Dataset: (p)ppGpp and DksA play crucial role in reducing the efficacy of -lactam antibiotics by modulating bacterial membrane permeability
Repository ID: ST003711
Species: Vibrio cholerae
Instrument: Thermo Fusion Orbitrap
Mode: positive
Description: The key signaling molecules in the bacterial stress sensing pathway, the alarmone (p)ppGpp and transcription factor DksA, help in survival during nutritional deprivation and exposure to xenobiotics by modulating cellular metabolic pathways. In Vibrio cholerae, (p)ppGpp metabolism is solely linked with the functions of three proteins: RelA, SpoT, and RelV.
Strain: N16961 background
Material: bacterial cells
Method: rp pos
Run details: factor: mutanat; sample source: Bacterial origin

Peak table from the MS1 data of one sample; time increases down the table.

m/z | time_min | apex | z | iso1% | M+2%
281.248 | 3.03 | 6.5e3 | - | - | -
326.559 | 3.03 | 4.5e3 | - | - | -
177.007 | 3.03 | 4.0e3 | - | - | -
195.966 | 3.03 | 3.7e3 | - | - | -
520.139 | 3.03 | 3.1e3 | - | - | -
86.105 | 3.06 | 7.0e3 | - | - | -
171.102 | 3.06 | 6.7e3 | - | - | -
151.975 | 3.06 | 4.0e3 | - | - | -
113.019 | 3.06 | 3.5e3 | - | - | -
153.054 | 3.06 | 3.4e3 | - | - | -
436.126 | 3.06 | 3.0e3 | - | - | -
130.965 | 3.09 | 1.8e4 | - | - | -
334.043 | 3.09 | 8.2e3 | - | - | -
90.063 | 3.09 | 5.4e3 | - | - | -
223.097 | 3.09 | 3.8e3 | - | - | -
265.216 | 3.09 | 3.4e3 | - | - | -
248.077 | 3.12 | 3.1e4 | - | - | -
270.058 | 3.12 | 2.0e4 | - | - | -
326.057 | 3.12 | 1.6e4 | - | - | -
711.127 | 3.12 | 1.4e4 | 1 | 31 | -
657.124 | 3.12 | 1.1e4 | - | - | -
239.095 | 3.12 | 9.3e3 | - | - | -
242.220 | 3.12 | 4.7e3 | - | - | -
251.200 | 3.12 | 3.3e3 | - | - | -
130.131 | 3.12 | 3.2e3 | - | - | -
651.106 | 3.14 | 1.4e4 | - | - | -
273.108 | 3.14 | 1.1e4 | - | - | -
319.062 | 3.14 | 8.1e3 | - | - | -
733.108 | 3.14 | 7.1e3 | - | - | -
218.220 | 3.14 | 6.1e3 | - | - | -
666.071 | 3.14 | 5.2e3 | - | - | -
484.117 | 3.14 | 5.0e3 | - | - | -
702.048 | 3.14 | 5.0e3 | - | - | -
679.106 | 3.14 | 4.7e3 | - | - | -
375.095 | 3.17 | 1.4e4 | - | - | -
637.118 | 3.17 | 1.4e4 | - | - | -
374.103 | 3.17 | 8.2e3 | - | - | -
175.148 | 3.17 | 5.0e3 | - | - | -
179.106 | 3.17 | 4.0e3 | - | - | -
392.288 | 3.17 | 3.7e3 | - | - | -
359.316 | 3.17 | 3.2e3 | - | - | -
187.169 | 3.20 | 5.5e3 | - | - | -
594.159 | 3.20 | 4.4e3 | - | - | -
201.112 | 3.20 | 3.6e3 | - | - | -
197.117 | 3.20 | 3.3e3 | - | - | -
96.089 | 3.20 | 3.2e3 | - | - | -
135.081 | 3.23 | 2.0e4 | - | - | -
141.091 | 3.23 | 1.3e4 | - | - | -
143.082 | 3.23 | 4.8e3 | - | - | -
189.001 | 3.23 | 4.6e3 | - | - | -
225.149 | 3.23 | 4.5e3 | - | - | -
112.084 | 3.23 | 4.4e3 | - | - | -
179.106 | 3.23 | 4.3e3 | - | - | -
131.951 | 3.23 | 4.2e3 | - | - | -
203.128 | 3.23 | 4.0e3 | - | - | -
203.143 | 3.23 | 3.8e3 | - | - | -
256.160 | 3.23 | 3.7e3 | - | - | -
138.055 | 3.23 | 3.3e3 | - | - | -
169.159 | 3.26 | 1.3e4 | - | - | -
151.148 | 3.26 | 7.6e3 | - | - | -
211.206 | 3.26 | 6.8e3 | - | - | -
630.071 | 3.26 | 4.0e3 | - | - | -
194.147 | 3.26 | 3.3e3 | - | - | -
193.159 | 3.29 | 2.9e4 | - | - | -
119.086 | 3.29 | 1.4e4 | - | - | -
127.050 | 3.29 | 1.3e4 | - | - | -
163.112 | 3.29 | 9.9e3 | - | - | -
177.992 | 3.29 | 8.6e3 | - | - | -
223.160 | 3.29 | 5.4e3 | - | - | -
112.076 | 3.29 | 4.3e3 | - | - | -
155.134 | 3.29 | 4.1e3 | - | - | -
115.039 | 3.32 | 8.2e3 | - | - | -
137.060 | 3.32 | 8.0e3 | - | - | -
100.084 | 3.32 | 7.4e3 | - | - | -
136.120 | 3.32 | 5.0e3 | - | - | -
100.039 | 3.32 | 4.6e3 | - | - | -
95.060 | 3.32 | 4.6e3 | - | - | -
206.067 | 3.32 | 4.0e3 | - | - | -
266.978 | 3.32 | 3.8e3 | - | - | -
211.133 | 3.32 | 3.3e3 | - | - | -
124.120 | 3.32 | 3.1e3 | - | - | -
356.069 | 3.35 | 1.1e4 | - | - | -
394.347 | 3.35 | 5.4e3 | - | - | -
278.183 | 3.35 | 4.8e3 | - | - | -
177.007 | 3.35 | 3.8e3 | - | - | -
228.204 | 3.35 | 2.7e3 | - | - | -
215.139 | 3.38 | 2.2e4 | - | - | -
171.174 | 3.38 | 1.0e4 | - | - | -
95.049 | 3.38 | 4.2e3 | - | - | -
159.113 | 3.38 | 3.8e3 | - | - | -
239.149 | 3.38 | 3.6e3 | - | - | -
111.023 | 3.41 | 1.9e4 | - | - | -
130.965 | 3.41 | 1.8e4 | - | - | -
183.174 | 3.41 | 1.6e4 | - | - | -
83.049 | 3.41 | 5.5e3 | - | - | -
146.974 | 3.41 | 4.2e3 | - | - | -
259.092 | 3.44 | 1.3e4 | - | - | -
227.938 | 3.44 | 1.0e4 | - | - | -
76.039 | 3.44 | 6.6e3 | - | - | -
313.114 | 3.44 | 5.0e3 | - | - | -
219.211 | 3.44 | 4.0e3 | - | - | -
231.195 | 3.44 | 3.1e3 | - | - | -
301.059 | 3.44 | 2.9e3 | - | - | -
77.060 | 3.47 | 8.9e3 | - | - | -
228.171 | 3.47 | 7.4e3 | - | - | -
165.164 | 3.47 | 6.4e3 | - | - | -
178.964 | 3.47 | 6.3e3 | - | - | -
281.075 | 3.47 | 5.7e3 | - | - | -
222.113 | 3.47 | 5.2e3 | - | - | -
267.196 | 3.47 | 3.9e3 | - | - | -
189.112 | 3.47 | 3.3e3 | - | - | -
334.161 | 3.50 | 7.6e3 | - | - | -
119.070 | 3.50 | 6.4e3 | - | - | -
151.975 | 3.50 | 5.6e3 | - | - | -
313.214 | 3.50 | 4.4e3 | - | - | -
197.117 | 3.50 | 4.2e3 | - | - | -
241.205 | 3.50 | 4.2e3 | - | - | -
248.967 | 3.53 | 7.4e3 | - | - | -
129.055 | 3.53 | 7.3e3 | - | - | -
115.038 | 3.53 | 6.4e3 | - | - | -
346.161 | 3.53 | 5.9e3 | - | - | -
136.105 | 3.53 | 5.2e3 | - | - | -
226.159 | 3.53 | 4.8e3 | - | - | -
272.230 | 3.53 | 4.0e3 | - | - | -
164.980 | 3.53 | 3.3e3 | - | - | -
167.107 | 3.56 | 1.5e4 | - | - | -
171.102 | 3.56 | 6.4e3 | - | - | -
225.196 | 3.56 | 6.3e3 | - | - | -
255.196 | 3.56 | 5.6e3 | - | - | -
158.081 | 3.56 | 3.8e3 | - | - | -
348.071 | 3.59 | 5.2e3 | - | - | -
659.148 | 3.59 | 4.4e3 | - | - | -
160.097 | 3.59 | 3.7e3 | - | - | -
175.097 | 3.59 | 3.0e3 | - | - | -
463.131 | 3.62 | 1.5e4 | - | - | -
680.110 | 3.62 | 1.2e4 | - | - | -
159.969 | 3.62 | 7.4e3 | - | - | -
751.147 | 3.62 | 7.2e3 | - | - | -
148.061 | 3.62 | 3.8e3 | - | - | -
359.316 | 3.62 | 3.7e3 | - | - | -
535.188 | 3.65 | 1.2e4 | - | - | -
183.102 | 3.65 | 8.3e3 | - | - | -
143.997 | 3.65 | 4.1e3 | - | - | -
251.237 | 3.68 | 4.4e3 | - | - | -
70.065 | 3.68 | 4.1e3 | - | - | -
115.039 | 3.71 | 7.1e3 | - | - | -
142.167 | 3.71 | 5.2e3 | - | - | -
229.180 | 3.71 | 4.7e3 | - | - | -
173.079 | 3.71 | 4.7e3 | - | - | -
172.141 | 3.71 | 4.5e3 | - | - | -
251.201 | 3.71 | 4.4e3 | - | - | -
278.233 | 3.71 | 4.0e3 | - | - | -
161.133 | 3.71 | 3.8e3 | - | - | -
102.128 | 3.71 | 3.8e3 | - | - | -
167.972 | 3.71 | 3.3e3 | - | - | -
125.071 | 3.71 | 2.9e3 | - | - | -
169.047 | 3.74 | 3.3e4 | - | - | -
136.062 | 3.74 | 3.2e4 | - | - | -
234.097 | 3.74 | 2.6e4 | - | - | -
129.055 | 3.74 | 1.7e4 | - | - | -
314.091 | 3.74 | 1.0e4 | - | - | -
285.243 | 3.74 | 4.9e3 | - | - | -
241.180 | 3.74 | 4.9e3 | - | - | -
256.160 | 3.74 | 4.8e3 | - | - | -
702.092 | 3.74 | 4.4e3 | - | - | -
267.232 | 3.74 | 4.3e3 | - | - | -
158.126 | 3.74 | 3.4e3 | - | - | -
111.055 | 3.74 | 3.3e3 | - | - | -
145.086 | 3.74 | 3.2e3 | - | - | -
449.113 | 3.76 | 1.7e4 | - | - | -
143.959 | 3.76 | 4.8e3 | - | - | -
96.089 | 3.76 | 4.5e3 | - | - | -
128.107 | 3.76 | 4.2e3 | - | - | -
464.131 | 3.76 | 4.2e3 | - | - | -
389.203 | 3.79 | 2.1e4 | - | - | -
197.190 | 3.79 | 9.4e3 | - | - | -
346.055 | 3.79 | 6.3e3 | - | - | -
171.102 | 3.79 | 5.9e3 | - | - | -
243.232 | 3.79 | 5.6e3 | - | - | -
256.079 | 3.79 | 4.7e3 | - | - | -
241.954 | 3.79 | 4.6e3 | - | - | -
111.044 | 3.82 | 8.6e3 | - | - | -
159.102 | 3.82 | 6.9e3 | - | - | -
115.039 | 3.82 | 6.5e3 | - | - | -
159.065 | 3.82 | 5.2e3 | - | - | -
193.122 | 3.82 | 5.0e3 | - | - | -
205.122 | 3.82 | 4.8e3 | - | - | -
191.180 | 3.82 | 4.4e3 | - | - | -
545.615 | 3.82 | 4.4e3 | - | - | -
81.045 | 3.82 | 3.5e3 | - | - | -
197.116 | 3.82 | 3.1e3 | - | - | -
141.091 | 3.85 | 1.1e4 | - | - | -
331.284 | 3.85 | 1.0e4 | - | - | -
250.201 | 3.85 | 5.6e3 | - | - | -
321.319 | 3.85 | 5.1e3 | - | - | -
146.081 | 3.85 | 4.9e3 | - | - | -
207.211 | 3.85 | 3.9e3 | - | - | -
116.017 | 3.85 | 3.3e3 | - | - | -
171.063 | 3.88 | 3.1e4 | - | - | -
120.981 | 3.88 | 1.4e4 | - | - | -
